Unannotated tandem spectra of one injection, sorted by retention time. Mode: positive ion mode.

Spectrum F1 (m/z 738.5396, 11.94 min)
309.2884	35
599.5237	314
600.5261	113
687.1582	35
735.1890	66
735.5232	182
735.8591	190
736.1935	114
736.5213	71
738.5422	999

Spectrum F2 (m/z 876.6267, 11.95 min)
157.1267	29
283.0262	61
309.2885	47
872.6169	105
872.9462	123
873.2822	111
873.6154	63
874.1401	30
874.6356	55
876.6245	999

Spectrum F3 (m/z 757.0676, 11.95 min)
157.1268	189
164.0142	205
309.2895	553
599.5199	239
621.5035	247
719.4868	207
753.5426	999
754.0469	696
754.5439	344
755.5256	252

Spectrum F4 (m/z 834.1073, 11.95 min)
117.0961	24
175.1387	19
309.2892	44
830.5917	17
830.9171	15
831.1111	20
831.6022	56
832.1127	27
832.5990	317
834.1082	999

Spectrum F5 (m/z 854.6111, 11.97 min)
99.0832	12
117.0968	12
157.1276	25
283.0282	82
309.2896	64
310.2910	12
784.5136	12
852.1364	30
852.6082	31
854.6103	999

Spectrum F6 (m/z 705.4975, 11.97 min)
686.8267	106
687.1557	101
687.4941	41
701.8340	277
702.1688	248
702.5077	340
702.8336	56
703.0121	230
703.5161	260
705.4972	999

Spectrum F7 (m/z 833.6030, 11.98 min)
117.0954	18
157.1255	15
175.1397	13
309.2878	51
829.5829	16
830.2390	15
830.5916	25
831.1119	20
831.6019	41
833.6032	999

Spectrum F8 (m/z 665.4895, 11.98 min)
309.2903	58
662.1293	60
662.4743	71
662.8034	65
662.9648	41
663.2139	55
663.4733	70
663.7094	39
663.7858	44
665.4925	999

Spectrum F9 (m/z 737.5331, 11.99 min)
157.1271	21
306.2891	22
309.2883	55
599.5236	193
600.5261	55
734.1763	19
734.8422	19
735.5207	175
735.8564	219
737.5329	999

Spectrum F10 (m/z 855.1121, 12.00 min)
99.0840	14
117.0952	16
157.1270	24
283.0270	49
309.2903	57
852.1316	16
852.6292	35
852.9264	15
853.1297	24
855.1121	999

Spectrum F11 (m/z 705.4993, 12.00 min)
115.0787	50
117.0955	32
686.8198	40
687.4932	39
701.8337	139
702.1609	98
702.5060	371
703.0137	145
703.5154	281
705.4974	999

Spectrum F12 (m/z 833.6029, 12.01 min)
157.1281	18
309.2890	74
310.2886	15
830.1172	17
830.2484	14
830.6075	36
831.1115	17
831.2420	16
831.5979	21
833.6017	999

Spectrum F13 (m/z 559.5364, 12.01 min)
557.4593	106
559.5354	999

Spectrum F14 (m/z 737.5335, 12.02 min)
306.2887	25
309.2886	64
599.5232	231
600.5261	66
733.8419	31
734.1785	31
734.5155	22
735.5205	228
735.8562	264
737.5317	999

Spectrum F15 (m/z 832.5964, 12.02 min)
157.1286	21
309.2874	58
310.2921	13
828.5843	46
828.9171	77
829.2508	62
829.5846	32
830.1144	19
830.6119	29
832.5957	999

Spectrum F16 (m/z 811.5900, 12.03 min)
117.0951	30
175.1388	17
309.2895	48
808.2218	27
808.5758	34
808.9001	24
809.0897	19
809.2335	19
809.5792	35
811.5891	999

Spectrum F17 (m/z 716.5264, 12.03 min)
309.2876	30
573.5080	66
574.5019	31
597.5034	46
619.4874	69
620.4952	33
714.1622	78
714.4974	95
714.8320	96
716.5261	999

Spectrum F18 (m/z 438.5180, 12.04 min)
437.2527	38
438.5177	999

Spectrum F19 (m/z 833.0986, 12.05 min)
99.0846	11
157.1272	21
309.2890	60
310.2904	14
829.2523	43
829.5884	26
830.1143	20
830.6010	25
831.1139	19
833.0969	999

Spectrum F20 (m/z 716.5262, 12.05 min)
117.0954	33
309.2900	49
573.5098	57
574.5084	37
597.5076	24
619.4901	54
714.1573	59
714.4980	92
714.8276	116
716.5248	999

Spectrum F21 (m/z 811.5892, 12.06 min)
117.0947	16
157.1280	17
175.1400	21
309.2896	51
641.5355	16
808.2294	13
808.5740	41
808.9003	15
809.5945	24
811.5882	999

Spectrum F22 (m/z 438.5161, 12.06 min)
436.4990	18
438.5175	999

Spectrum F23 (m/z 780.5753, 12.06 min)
184.0789	999
185.0816	54
641.5312	24
776.5729	29
777.0676	115
777.5659	59
777.8792	25
778.5679	29
778.8784	37
780.5759	112

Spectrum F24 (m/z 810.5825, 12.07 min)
117.0944	15
157.1281	23
175.1388	18
309.2893	63
310.2940	19
641.5300	18
807.5665	14
808.1011	18
808.5840	25
810.5816	999

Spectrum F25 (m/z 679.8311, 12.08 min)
117.0957	839
186.1311	430
380.2564	409
389.2626	601
447.3057	772
467.3235	550
496.3461	546
676.1380	588
676.4736	999
676.8157	398

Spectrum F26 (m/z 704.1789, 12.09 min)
115.0784	230
117.0938	251
175.1381	240
445.2933	165
700.4907	218
700.8283	197
701.1627	161
701.5002	626
701.8272	216
702.5099	999

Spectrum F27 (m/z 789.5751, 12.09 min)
117.0953	25
309.2899	25
786.5587	22
786.8918	26
787.0684	16
787.2181	19
787.5613	26
788.0518	18
788.0743	19
789.5749	999

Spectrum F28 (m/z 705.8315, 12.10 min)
115.0784	31
309.2882	18
408.2701	17
641.5272	17
702.5127	44
703.0132	40
703.5169	66
704.0164	46
704.1550	80
705.8315	999

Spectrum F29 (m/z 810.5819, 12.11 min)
99.0835	14
157.1280	19
309.2883	55
310.2910	10
807.5701	9
808.0969	18
808.2270	13
808.5880	25
808.8957	15
810.5815	999

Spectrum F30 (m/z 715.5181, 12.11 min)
309.2875	68
389.2635	34
573.5054	91
597.5092	66
598.5092	32
619.4844	71
620.4883	35
713.5034	46
713.8348	34
715.5172	999

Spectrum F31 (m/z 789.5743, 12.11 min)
117.0948	21
157.1278	13
175.1389	15
309.2878	41
310.2883	12
786.2210	16
786.5652	15
787.0856	11
787.5770	20
789.5745	999

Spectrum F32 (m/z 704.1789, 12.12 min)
115.0784	268
117.0947	347
185.1207	223
323.3049	295
438.2978	249
445.2899	376
447.3083	219
701.1622	295
701.4995	727
702.5076	999

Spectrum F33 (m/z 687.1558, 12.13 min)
117.0956	64
309.2905	54
389.2605	33
447.3021	32
615.5126	44
616.5217	56
684.8082	97
685.1395	123
685.4681	170
687.1552	999

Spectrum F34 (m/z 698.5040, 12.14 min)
115.0787	105
466.3163	95
695.0118	567
695.5117	430
696.0128	211
696.1503	580
696.4850	999
696.7291	239
696.8198	437
696.9836	265

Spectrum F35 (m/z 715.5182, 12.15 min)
175.1367	546
573.5060	900
574.5164	380
597.5060	844
599.5245	419
619.4880	999
711.8252	407
712.5023	554
713.5045	415
713.8298	801

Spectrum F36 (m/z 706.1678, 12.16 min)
115.0786	31
387.2498	23
389.2624	20
445.2916	21
641.5334	68
703.5179	85
704.0175	63
704.1558	68
704.4891	109
706.1676	999

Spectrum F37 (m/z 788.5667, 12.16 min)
157.1285	20
309.2873	42
310.2902	14
784.5482	27
784.8873	89
785.2149	60
785.5579	24
786.5468	16
786.5837	19
788.5666	999

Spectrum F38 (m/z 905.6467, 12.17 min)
157.1261	44
309.2864	48
310.2883	18
901.6515	18
902.1623	13
903.1608	34
903.2945	12
903.5190	13
903.6607	63
905.6438	999

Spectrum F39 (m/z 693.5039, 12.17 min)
117.0952	48
175.1379	50
309.2884	53
689.8127	116
690.1484	240
690.4826	167
690.8086	73
691.1509	72
691.4813	56
693.5040	999

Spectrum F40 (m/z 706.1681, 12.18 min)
115.0790	17
117.0939	25
447.3060	19
467.3226	16
641.5322	31
703.5177	60
704.0176	45
704.1525	35
704.4911	56
706.1678	999

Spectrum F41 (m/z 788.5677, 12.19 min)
117.0941	17
157.1276	31
309.2881	55
784.5548	61
784.8880	143
785.2183	99
785.5502	40
785.8785	27
786.5599	24
788.5674	999

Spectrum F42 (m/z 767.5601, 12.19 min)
117.0954	22
309.2879	31
763.8585	18
764.2014	51
764.5338	65
764.8698	42
765.2014	18
765.5425	24
766.0195	20
767.5607	999

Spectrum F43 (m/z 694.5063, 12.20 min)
115.0773	39
117.0946	43
175.1391	49
389.2629	45
599.5209	55
690.8121	40
691.4770	58
692.4839	69
692.9958	50
694.5097	999

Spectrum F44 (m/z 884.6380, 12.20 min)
157.1281	31
283.0278	127
309.2890	65
881.1500	25
881.5359	50
881.6425	44
882.1468	39
882.5414	41
882.6487	31
884.6353	999

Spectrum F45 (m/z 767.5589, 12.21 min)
117.0946	24
157.1259	17
309.2881	45
764.1962	35
764.5363	45
764.8745	26
765.2000	15
765.5278	20
766.0318	32
767.5597	999

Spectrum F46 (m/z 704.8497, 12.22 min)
117.0945	999
175.1393	432
186.1296	495
389.2645	656
438.3020	479
467.3227	486
505.3510	478
701.4993	863
701.8342	440
702.5060	812

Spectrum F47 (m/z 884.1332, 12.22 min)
157.1261	23
283.0269	120
309.2888	53
599.5186	20
881.1487	27
881.5402	34
881.6495	35
882.1528	33
882.6268	23
884.1317	999

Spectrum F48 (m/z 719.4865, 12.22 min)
120.9703	308
597.5054	299
599.5215	780
600.5227	395
619.4891	398
621.5040	999
622.5056	510
715.8342	403
716.1707	359
719.4859	621

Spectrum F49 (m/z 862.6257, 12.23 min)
117.0945	21
157.1248	14
233.1800	12
309.2883	48
859.1403	12
859.6218	27
860.1385	22
860.6160	29
860.9502	35
862.6216	999

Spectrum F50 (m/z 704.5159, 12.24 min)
117.0949	667
175.1382	392
186.1298	380
389.2618	397
447.3078	398
467.3180	374
701.1642	461
701.4949	999
701.8304	402
702.5068	386

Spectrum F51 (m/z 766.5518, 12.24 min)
117.0956	21
164.0126	23
309.2875	58
600.5242	22
622.5062	26
763.5305	61
764.1931	29
764.5312	58
764.8665	22
766.5519	999

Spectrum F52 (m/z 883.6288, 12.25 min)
157.1262	38
283.0273	175
309.2865	38
599.5134	27
621.4999	19
880.9447	17
881.1452	42
881.5417	46
881.6540	46
883.6279	999

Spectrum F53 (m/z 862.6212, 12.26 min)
157.1267	25
283.0274	10
309.2852	41
310.2922	9
859.1331	12
859.6195	27
860.1385	18
860.6301	28
860.9467	22
862.6194	999

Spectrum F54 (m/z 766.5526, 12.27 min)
157.1273	28
164.0117	21
309.2883	60
600.5218	20
622.5059	25
763.5279	63
764.1995	34
764.5367	53
764.8733	27
766.5510	999

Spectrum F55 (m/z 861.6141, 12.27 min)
117.0943	10
157.1277	24
175.1379	10
283.0267	29
309.2871	55
310.2916	12
858.5458	11
859.1377	22
859.6298	26
861.6145	999

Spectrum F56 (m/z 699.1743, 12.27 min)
117.0950	433
313.2080	441
389.2632	466
438.2976	441
447.3047	486
599.5220	763
696.1476	433
696.4811	999
696.7274	869
696.9775	608

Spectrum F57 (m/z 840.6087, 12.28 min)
117.0949	26
157.1252	16
175.1362	16
233.1810	18
309.2865	39
837.6030	18
838.6055	33
838.9080	15
839.1075	25
840.6076	999

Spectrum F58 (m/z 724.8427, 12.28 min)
706.1635	59
706.5018	68
721.1796	365
721.5111	362
721.8447	170
721.9927	91
722.1854	86
722.2420	126
722.5035	151
724.8411	999

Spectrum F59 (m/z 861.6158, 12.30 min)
99.0830	10
117.0956	12
157.1273	28
283.0258	28
309.2881	55
310.2908	11
859.1325	22
859.2672	10
859.6288	32
861.6144	999

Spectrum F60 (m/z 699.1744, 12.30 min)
117.0951	601
313.2071	483
389.2641	523
447.3032	512
599.5231	999
695.4857	520
696.1578	526
696.4830	751
696.7283	727
696.9785	569

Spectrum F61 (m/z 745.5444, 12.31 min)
309.2874	42
462.2176	26
676.6037	223
677.6115	91
742.4699	108
743.1866	38
743.5212	84
743.8553	37
744.0165	76
745.5438	999

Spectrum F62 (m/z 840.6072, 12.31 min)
117.0942	19
157.1259	17
309.2878	55
310.2876	13
837.1154	19
837.6175	19
838.1258	17
838.5888	26
839.1060	22
840.6074	999

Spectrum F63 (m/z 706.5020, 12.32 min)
117.0942	21
157.1086	12
175.1378	12
186.1296	17
389.2599	16
447.3059	13
583.4089	12
704.1548	13
704.4850	14
706.5024	999

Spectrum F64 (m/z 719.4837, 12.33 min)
120.9703	224
599.5194	711
600.5230	323
619.4890	157
621.5034	999
622.5058	425
715.8343	472
716.1697	476
716.5037	309
719.4854	682

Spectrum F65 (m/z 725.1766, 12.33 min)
706.1672	38
721.5140	78
721.8434	37
721.9926	58
722.2473	75
722.5152	168
722.7462	37
723.0211	115
723.5203	154
725.1763	999

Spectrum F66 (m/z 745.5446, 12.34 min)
309.2864	33
461.2180	31
676.6022	77
742.4672	146
742.8478	37
743.1869	51
743.5273	155
743.8516	69
744.0231	148
745.5422	999

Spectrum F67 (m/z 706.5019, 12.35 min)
117.0938	14
186.1292	13
389.2610	21
438.3001	15
447.3029	17
496.3412	14
704.1492	17
704.4860	27
704.8203	19
706.5002	999

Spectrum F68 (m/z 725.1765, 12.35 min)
706.1620	26
706.4988	35
721.5122	49
721.9962	49
722.2446	70
722.5177	171
722.7464	32
723.0248	167
723.5156	186
725.1765	999

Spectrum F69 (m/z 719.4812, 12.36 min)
120.9697	201
599.5186	687
600.5200	334
621.5010	999
622.5051	490
715.8326	629
716.1675	603
716.5061	381
716.8366	155
719.4858	653

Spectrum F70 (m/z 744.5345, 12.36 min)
309.2873	47
461.2164	239
462.2181	72
600.5237	110
740.8564	127
741.1896	52
741.4639	618
742.4675	262
742.8524	43
744.5330	999

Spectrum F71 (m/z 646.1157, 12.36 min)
157.1265	68
309.2835	56
642.4519	311
642.6962	27
642.7880	519
642.9542	50
643.1265	260
643.4649	153
643.9758	62
646.1176	999

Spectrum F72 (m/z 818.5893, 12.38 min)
117.0939	20
157.1253	12
175.1368	14
309.2852	41
815.5698	15
816.1045	13
816.2312	15
816.5770	31
816.8945	17
818.5909	999

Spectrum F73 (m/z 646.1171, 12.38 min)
309.2853	45
642.4531	373
642.6713	35
642.7861	536
642.9720	69
643.1221	293
643.4638	168
643.9700	94
644.4402	49
646.1176	999

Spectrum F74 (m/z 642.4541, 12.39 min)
157.1254	31
309.2889	70
429.2865	26
639.7792	32
640.4443	30
640.7831	84
642.4528	999

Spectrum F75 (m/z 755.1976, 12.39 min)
323.3038	71
706.1625	52
706.4980	69
752.1979	47
752.5504	444
752.8658	54
753.0540	367
753.1844	60
753.5513	248
755.1988	999

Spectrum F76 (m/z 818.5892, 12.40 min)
117.0951	13
157.1263	21
175.1346	11
309.2874	40
815.2412	12
815.5982	11
815.9058	14
816.5661	24
816.9033	12
818.5888	999

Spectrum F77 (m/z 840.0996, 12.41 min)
117.0934	16
157.1278	21
175.1379	18
309.2885	50
837.1201	17
837.5898	27
838.1169	19
838.2335	20
838.5953	32
840.1008	999

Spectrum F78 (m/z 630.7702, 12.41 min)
309.2873	24
627.4547	73
627.7763	32
627.9597	72
628.1071	18
628.4557	54
630.7697	999

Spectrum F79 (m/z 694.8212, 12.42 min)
117.0938	98
186.1276	87
309.2869	145
389.2617	90
447.3059	86
573.5027	85
599.5166	288
691.1537	154
691.4865	233
694.8162	999

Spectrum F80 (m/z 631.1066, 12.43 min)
309.2827	30
627.4598	49
627.7775	34
627.8959	24
627.9598	174
628.1096	20
628.4638	77
629.4383	55
631.1048	999

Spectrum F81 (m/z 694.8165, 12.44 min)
309.2880	108
389.2609	65
467.3220	64
595.4845	62
599.5168	223
691.1523	172
691.4850	176
691.8165	110
692.1613	62
694.8176	999

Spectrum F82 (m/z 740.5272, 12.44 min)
124.9403	66
306.2845	96
461.2158	369
462.2203	91
599.5183	498
600.5218	228
737.5271	488
738.0307	296
738.5315	610
740.5230	999

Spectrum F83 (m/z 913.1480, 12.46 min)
99.0835	18
157.1249	27
309.2859	54
910.1636	41
910.6602	57
910.9635	44
911.1658	37
911.3010	63
911.6374	58
913.1479	999

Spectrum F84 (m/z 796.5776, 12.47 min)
117.0936	32
184.0769	26
309.2873	40
619.4868	24
793.5425	24
793.6109	46
794.5614	27
794.6163	20
794.8867	24
796.5756	999

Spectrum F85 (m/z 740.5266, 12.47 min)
142.9534	75
306.2850	68
461.2151	357
462.2166	96
599.5168	351
600.5201	205
737.5248	336
738.0260	307
738.5315	285
740.5222	999

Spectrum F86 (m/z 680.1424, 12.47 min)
309.2872	59
676.4709	53
676.8038	46
677.1405	58
677.4818	291
677.7134	89
677.9812	340
678.2170	173
678.4832	200
680.1404	999

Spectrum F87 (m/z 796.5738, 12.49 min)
117.0952	17
157.1243	22
184.0771	22
309.2852	40
793.6166	28
794.2145	15
794.5533	26
794.6213	16
795.0626	16
796.5746	999

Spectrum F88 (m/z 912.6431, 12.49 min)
117.0945	14
157.1264	22
309.2861	40
310.2878	20
741.4622	17
909.6378	12
910.1622	30
910.6650	34
910.9634	48
912.6445	999

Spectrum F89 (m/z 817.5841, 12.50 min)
117.0934	43
157.1266	32
175.1390	35
309.2858	68
813.8900	29
814.5649	44
814.8868	39
815.1005	33
815.5764	57
817.5820	999

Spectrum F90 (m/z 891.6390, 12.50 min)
117.0942	13
157.1271	16
175.1360	16
309.2860	30
832.9114	11
888.1480	17
888.6331	24
889.1569	28
889.6361	26
891.6367	999

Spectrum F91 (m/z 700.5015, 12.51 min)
117.0945	56
157.1089	45
175.1382	45
309.2856	49
389.2579	47
447.3008	59
599.5156	142
600.5231	60
679.4709	45
700.5016	999

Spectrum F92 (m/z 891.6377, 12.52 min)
117.0953	25
157.1249	37
175.1355	13
309.2853	42
310.2881	10
888.1519	19
888.6512	23
889.1492	26
889.6517	28
891.6369	999

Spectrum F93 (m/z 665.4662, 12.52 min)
117.0951	30
309.2888	44
661.8004	46
662.1358	131
662.4689	111
662.9396	33
663.1909	24
663.4543	38
663.7035	45
665.4634	999

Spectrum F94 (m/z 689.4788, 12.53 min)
157.1069	51
157.1243	68
309.2892	101
573.4997	61
595.4839	66
686.4757	76
686.8172	82
687.1582	63
687.5013	314
689.4764	999

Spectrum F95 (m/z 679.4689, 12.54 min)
157.1244	40
309.2853	65
676.1391	210
676.4725	244
676.8108	139
677.1415	75
677.2211	30
677.4805	213
677.7197	44
679.4681	999

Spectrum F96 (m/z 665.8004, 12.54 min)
157.1277	24
309.2828	111
351.2290	23
662.1380	34
662.4673	69
662.7840	37
662.9631	25
663.2059	32
663.4469	61
665.7979	999

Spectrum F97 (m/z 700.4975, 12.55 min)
117.0944	47
157.1065	34
233.1779	41
337.2858	36
380.2542	40
599.5184	167
600.5179	104
679.4737	32
698.8143	112
700.4984	999

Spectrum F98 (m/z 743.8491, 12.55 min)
461.2135	291
462.2174	84
599.5141	186
600.5197	141
740.1866	693
740.5211	936
740.8549	704
741.1903	325
741.4596	999
743.8476	634

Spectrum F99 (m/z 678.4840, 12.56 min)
157.1270	129
175.1341	77
309.2874	316
674.8008	157
675.1338	572
675.4688	580
675.8044	221
676.1403	999
676.4728	987
676.8063	365

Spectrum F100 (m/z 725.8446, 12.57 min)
117.0936	19
186.1265	20
447.3003	22
722.2397	35
722.4924	42
722.7407	31
722.9961	20
723.5253	73
724.0272	53
725.8452	999

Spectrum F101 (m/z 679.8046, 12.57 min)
309.2857	83
676.1373	76
676.4752	139
676.8055	143
677.1379	41
677.4784	57
677.9664	247
678.1370	23
678.2123	285
679.8029	999

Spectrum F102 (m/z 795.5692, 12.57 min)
184.0770	37
309.2843	41
323.3003	29
791.8896	33
792.0467	38
792.2128	56
792.2800	29
792.5434	58
792.8784	33
795.5673	999

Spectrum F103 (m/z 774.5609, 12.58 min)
184.0769	166
309.2861	33
725.8425	23
771.5333	24
771.8770	35
772.1989	81
772.5343	100
772.8643	104
773.0405	39
774.5594	999

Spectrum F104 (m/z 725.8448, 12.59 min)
117.0951	22
175.1374	17
186.1278	19
447.3048	18
722.2390	19
722.4926	29
723.5168	40
724.0351	21
724.1625	16
725.8447	999

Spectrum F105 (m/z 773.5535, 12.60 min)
117.0933	29
157.1244	36
184.0751	73
309.2857	47
725.8420	33
769.7686	47
770.0301	41
770.5310	43
771.5416	36
773.5532	999

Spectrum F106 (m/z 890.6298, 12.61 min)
99.0819	11
157.1254	42
175.1325	11
233.1817	17
309.2842	35
886.6248	16
887.6145	21
888.1504	31
888.6428	38
890.6297	999

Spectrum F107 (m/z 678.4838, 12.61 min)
157.1252	53
309.2845	86
674.8007	93
675.1412	120
675.4698	332
675.8013	194
676.1394	497
676.4758	535
676.8026	293
678.4890	999

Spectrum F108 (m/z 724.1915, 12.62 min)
117.0924	999
175.1362	791
389.2586	748
622.5026	869
623.5034	712
720.5026	729
720.8389	808
721.1653	713
722.2408	870
722.4902	801

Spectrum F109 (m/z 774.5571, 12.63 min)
117.0931	24
157.1234	21
184.0773	165
309.2851	39
725.8455	24
772.2068	27
772.5433	188
772.8652	27
773.0454	192
774.5578	999

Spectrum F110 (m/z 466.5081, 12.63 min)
214.2176	52
242.2512	95
466.5098	999

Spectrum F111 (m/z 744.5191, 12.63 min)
600.5175	168
601.5224	58
725.5044	53
740.5206	73
740.8521	206
741.1884	132
741.4568	61
741.5135	69
742.8430	274
744.5186	999

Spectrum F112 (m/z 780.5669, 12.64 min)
184.0769	999
185.0800	48
725.8487	29
777.5425	37
778.1976	27
778.5266	23
780.5637	112

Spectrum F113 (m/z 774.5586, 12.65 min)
117.0931	28
157.1238	34
184.0765	238
186.1247	17
309.2844	23
771.8693	26
772.5436	159
772.6943	13
773.0483	112
774.5596	999

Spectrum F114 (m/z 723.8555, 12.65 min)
186.1279	724
309.2842	601
389.2600	889
409.2723	563
622.4912	529
679.4900	542
720.1647	660
720.4963	999
720.8315	880
721.5035	542

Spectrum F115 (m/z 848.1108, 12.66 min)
157.1270	24
844.5987	25
845.1234	19
845.6030	20
846.6028	922
848.1114	999

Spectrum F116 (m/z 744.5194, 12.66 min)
599.5112	69
600.5167	154
601.5242	55
725.4908	55
740.8577	225
741.1904	135
741.5289	61
742.4991	54
742.8480	283
744.5176	999

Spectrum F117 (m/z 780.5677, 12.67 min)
184.0770	999
185.0789	89
777.5505	29
778.1985	35
778.5242	21
778.8726	30
780.5683	113

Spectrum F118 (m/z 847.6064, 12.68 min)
117.0903	15
157.1243	33
309.2822	47
844.1272	20
844.6321	24
844.8968	11
845.1304	13
845.2550	12
845.9753	11
847.6069	999

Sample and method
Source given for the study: food metagenome
Acquired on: maXis
Material: soylent
Method: dilution 1x
Data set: GFOP - subsets - Qemistree
Accession: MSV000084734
